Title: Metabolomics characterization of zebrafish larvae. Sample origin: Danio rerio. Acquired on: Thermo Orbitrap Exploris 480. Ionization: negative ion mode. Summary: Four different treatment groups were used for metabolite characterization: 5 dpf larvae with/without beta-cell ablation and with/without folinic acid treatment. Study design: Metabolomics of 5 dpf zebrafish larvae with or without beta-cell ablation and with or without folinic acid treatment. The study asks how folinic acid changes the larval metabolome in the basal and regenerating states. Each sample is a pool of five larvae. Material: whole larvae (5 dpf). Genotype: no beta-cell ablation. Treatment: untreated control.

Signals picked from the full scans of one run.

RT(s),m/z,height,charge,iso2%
66,155.002,9.4e5,-,-
66,283.264,8.6e5,1,-
66,281.249,6.8e5,1,-
69,103.040,3.7e6,-,-
69,340.796,7.3e5,1,44
69,169.834,7.1e5,-,-
71,194.906,1.5e6,-,-
77,116.929,2.2e6,-,-
77,85.004,5.9e5,-,-
86,85.004,9.0e5,-,-
88,93.009,1.1e6,-,-
95,116.929,2.4e6,-,-
106,93.009,1.1e6,-,-
107,117.046,6.4e6,1,-
108,197.003,2.8e8,1,5
108,198.001,1.8e6,-,-
108,412.039,1.8e6,1,-
108,126.965,6.1e5,-,-
109,266.151,2.3e6,-,-
110,116.929,6.2e5,-,-
112,212.998,2.6e6,1,5
112,267.144,9.1e5,-,-
112,311.169,4.3e7,1,5
112,325.184,3.5e7,1,4
112,297.153,1.9e7,1,5
112,265.148,1.8e7,-,-
112,230.990,4.9e6,1,10
112,339.200,4.8e6,1,4
112,365.038,2.6e6,1,7
112,260.023,2.3e6,1,5
112,248.080,2.3e6,2,-
112,330.916,2.0e6,1,11
112,293.179,1.8e6,1,-
112,309.174,1.7e6,1,-
112,465.304,1.2e6,1,-
112,353.200,1.2e6,1,26
112,339.164,9.4e5,1,-
112,397.227,8.4e5,1,-
112,363.023,7.9e5,-,-
112,292.029,7.5e5,-,-
112,241.072,6.8e5,2,-
114,85.004,7.1e5,-,-
114,509.331,8.1e6,1,6
114,341.179,4.1e6,1,3
114,434.237,4.0e6,1,3
114,93.009,1.3e6,-,-
114,178.880,8.9e5,-,-
115,327.164,4.6e6,1,2
115,408.221,2.9e6,1,3
115,412.253,1.0e6,1,-
115,369.980,9.4e5,-,-
115,418.300,6.5e5,1,-
116,157.901,3.7e6,-,-
116,362.237,2.2e6,1,3
116,388.253,6.6e5,1,-
116,386.237,5.7e5,1,-
117,313.148,6.2e6,1,4
117,334.206,5.0e6,1,5
117,332.190,4.6e6,1,3
117,354.174,3.4e6,1,3
117,348.221,2.1e6,1,4
117,360.221,1.6e6,1,3
117,346.206,1.2e6,1,-
117,358.206,1.0e6,1,-
117,344.190,9.2e5,1,5
117,356.190,5.7e5,1,-
117,352.136,5.7e5,1,26
118,318.175,3.9e6,1,6
118,330.174,2.3e6,1,4
119,93.009,1.1e6,-,-
119,299.132,5.1e6,1,5
119,320.190,4.4e6,1,5
119,85.004,5.7e5,-,-
120,306.175,6.7e6,1,4
120,244.029,6.2e6,1,4
120,304.159,2.6e6,1,5
120,330.138,2.5e6,1,4
120,328.158,2.0e6,1,-
120,865.502,5.9e5,1,20
121,112.986,2.4e6,1,-
121,126.905,2.4e6,-,-
122,292.159,5.1e6,1,1
122,226.830,2.2e6,-,-
122,285.117,1.9e6,1,4
122,290.143,1.6e6,-,-
122,380.714,8.6e5,-,-
122,213.012,6.1e5,-,-
124,207.012,1.0e6,1,-
124,357.174,6.8e5,-,-
124,300.127,6.2e5,-,-
124,250.014,1.9e7,1,5
124,400.180,1.1e7,1,4
124,276.128,4.9e6,1,5
124,515.305,2.2e6,1,5
124,246.985,1.9e6,1,11
124,447.134,1.2e6,1,-
124,378.232,6.9e5,1,-
125,215.013,1.0e7,1,4
125,278.143,6.5e6,1,5
125,274.112,6.2e6,1,4
125,357.101,1.6e6,1,-
125,93.009,1.2e6,-,-
125,341.143,1.2e6,1,-
125,302.107,6.2e5,1,-
126,231.549,6.2e5,2,-
126,239.129,1.2e6,1,-
127,327.233,1.7e7,1,2
127,344.153,5.7e5,1,-
128,264.128,3.0e6,1,4
128,199.007,2.1e6,1,5
128,262.112,1.7e6,1,6
129,301.217,2.9e6,1,2
129,93.009,1.2e6,-,-
129,320.154,9.8e5,1,5
129,171.012,8.3e5,-,-
129,275.165,6.1e5,1,-
130,250.112,3.4e6,1,5
130,327.127,3.2e6,1,5
130,297.244,2.3e6,1,-
130,277.181,2.2e6,1,-
130,309.171,2.1e6,1,-
130,350.201,8.0e5,1,-
130,254.982,6.5e5,-,-
130,253.217,6.5e5,1,-
130,348.185,6.0e5,1,-
131,172.007,2.3e7,1,5
131,605.406,3.2e6,1,8
131,279.233,3.1e6,1,-
131,227.202,2.5e6,1,-
131,249.150,1.7e6,1,-
131,318.138,1.5e6,1,-
131,329.249,1.0e6,1,-
131,384.149,9.5e5,1,-
131,85.004,8.4e5,-,-
131,301.121,7.9e5,1,-
131,591.390,7.0e5,1,-
131,248.096,3.8e6,1,4
131,93.009,1.2e6,-,-
132,269.212,3.0e6,1,4
132,270.207,7.8e5,1,-
132,199.170,7.5e5,1,-
132,299.202,6.8e5,1,-
133,293.176,2.2e7,1,2
133,255.233,1.2e7,1,2
133,329.047,3.0e6,1,5
133,236.105,2.3e6,1,-
133,221.155,1.3e6,1,-
133,153.473,9.5e5,-,-
133,311.223,9.4e5,1,-
133,375.052,9.2e5,1,-
133,253.123,7.7e5,1,-
133,116.929,7.2e5,-,-
133,372.053,7.1e5,1,-
133,334.169,7.0e5,1,-
133,189.052,6.9e5,-,-
133,336.185,6.3e5,1,-
135,241.181,1.3e6,1,-
135,294.138,9.6e5,1,-
135,555.272,6.7e5,1,-
135,374.245,2.9e6,1,4
135,417.250,1.8e6,1,-
135,171.139,1.3e6,1,-
135,420.250,8.8e5,1,6
135,271.228,6.0e5,1,-
136,531.299,6.5e7,1,6
136,313.112,3.1e6,1,6
136,313.079,1.8e6,1,13
136,343.170,1.0e6,1,-
136,534.300,9.4e5,1,-
136,283.192,9.1e5,1,-
136,247.044,8.3e5,-,-
137,239.060,3.4e6,-,-
137,165.041,1.1e6,-,-
138,134.895,1.5e6,-,-
138,298.239,6.9e5,-,-
138,161.914,1.0e6,-,-
138,239.092,8.3e5,1,-
138,437.241,7.1e5,1,-
138,197.118,6.6e5,-,-
139,157.123,8.6e5,1,-
139,297.047,6.3e5,1,16
139,292.123,6.2e5,1,-
140,878.497,6.2e6,1,-
140,281.249,4.0e6,1,3
140,491.207,8.8e5,-,-
140,209.155,8.2e5,1,-
140,254.049,6.8e5,-,-
140,283.109,6.5e5,1,-
140,756.611,5.7e5,-,-
140,117.046,5.4e6,1,-
140,253.145,1.5e6,1,-
140,93.009,1.0e6,-,-
143,381.192,4.6e6,1,3
143,880.509,2.3e6,-,-
143,129.056,2.3e6,1,-
143,143.108,2.1e6,1,-
143,206.082,1.4e6,1,-
143,222.081,1.4e6,1,5
143,213.150,1.0e6,1,-
143,757.614,8.8e5,-,-
